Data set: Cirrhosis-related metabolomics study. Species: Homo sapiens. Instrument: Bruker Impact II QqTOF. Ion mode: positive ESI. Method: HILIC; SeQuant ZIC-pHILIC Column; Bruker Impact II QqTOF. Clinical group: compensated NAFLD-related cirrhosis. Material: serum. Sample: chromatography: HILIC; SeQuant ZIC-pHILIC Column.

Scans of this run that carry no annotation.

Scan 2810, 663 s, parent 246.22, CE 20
88.08  23, 246.21  100

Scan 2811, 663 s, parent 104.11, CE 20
104.11  100

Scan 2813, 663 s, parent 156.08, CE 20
83.06  27, 93.05  18, 98.98  42, 110.08  100

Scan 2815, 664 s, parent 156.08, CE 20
83.06  20, 98.98  37, 110.08  100, 116.99  15

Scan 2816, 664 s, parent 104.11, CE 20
104.11  100

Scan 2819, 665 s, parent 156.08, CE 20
83.06  25, 93.05  20, 98.98  31, 110.08  100

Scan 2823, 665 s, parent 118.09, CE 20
72.08  25, 118.09  100

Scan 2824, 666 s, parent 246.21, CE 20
246.21  100

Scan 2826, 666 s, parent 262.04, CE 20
98.98  94, 101.01  57, 119.02  74, 136.08  100

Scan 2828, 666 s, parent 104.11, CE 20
104.11  100

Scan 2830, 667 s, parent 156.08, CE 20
83.06  23, 93.05  14, 98.98  40, 110.08  100, 116.99  17

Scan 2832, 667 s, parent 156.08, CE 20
82.06  13, 83.06  26, 98.98  30, 110.08  100, 156.08  13

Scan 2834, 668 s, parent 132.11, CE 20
74.03  100, 86.10  61

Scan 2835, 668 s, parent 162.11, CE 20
162.12  100

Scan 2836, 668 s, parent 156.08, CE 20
82.06  11, 83.06  31, 93.05  19, 98.98  27, 110.08  100, 156.08  16

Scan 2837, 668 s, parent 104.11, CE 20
104.11  100

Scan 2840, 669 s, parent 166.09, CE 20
120.09  100

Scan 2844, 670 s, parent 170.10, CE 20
83.06  14, 96.07  21, 109.08  18, 124.09  100, 170.10  15

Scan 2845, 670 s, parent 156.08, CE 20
82.06  12, 83.06  20, 93.05  13, 95.07  11, 98.98  27, 110.08  100, 116.99  10

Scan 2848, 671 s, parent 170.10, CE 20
83.06  14, 96.07  24, 109.08  19, 124.09  100, 170.10  24

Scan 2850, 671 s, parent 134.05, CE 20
74.03  100

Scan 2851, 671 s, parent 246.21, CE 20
106.09  19, 246.21  100

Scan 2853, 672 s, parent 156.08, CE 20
82.06  8, 83.06  21, 93.05  10, 95.06  9, 98.98  14, 110.08  100, 156.08  8

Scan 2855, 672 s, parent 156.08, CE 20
82.06  12, 83.06  16, 93.05  12, 95.06  8, 98.98  17, 110.08  100, 156.08  8

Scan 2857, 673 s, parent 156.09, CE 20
82.06  8, 83.06  26, 93.05  11, 95.06  9, 98.98  23, 110.08  100, 156.08  14

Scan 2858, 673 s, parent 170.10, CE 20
83.06  18, 96.07  29, 109.08  13, 124.09  100

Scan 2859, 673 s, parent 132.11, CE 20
74.03  100, 86.10  71

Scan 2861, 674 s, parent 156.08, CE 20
82.06  10, 83.06  27, 93.05  13, 95.06  7, 98.98  22, 110.08  100, 116.99  9, 156.08  9

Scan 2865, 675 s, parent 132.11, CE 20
74.03  73, 86.10  100

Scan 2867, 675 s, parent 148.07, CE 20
84.05  100, 102.06  21, 130.06  12
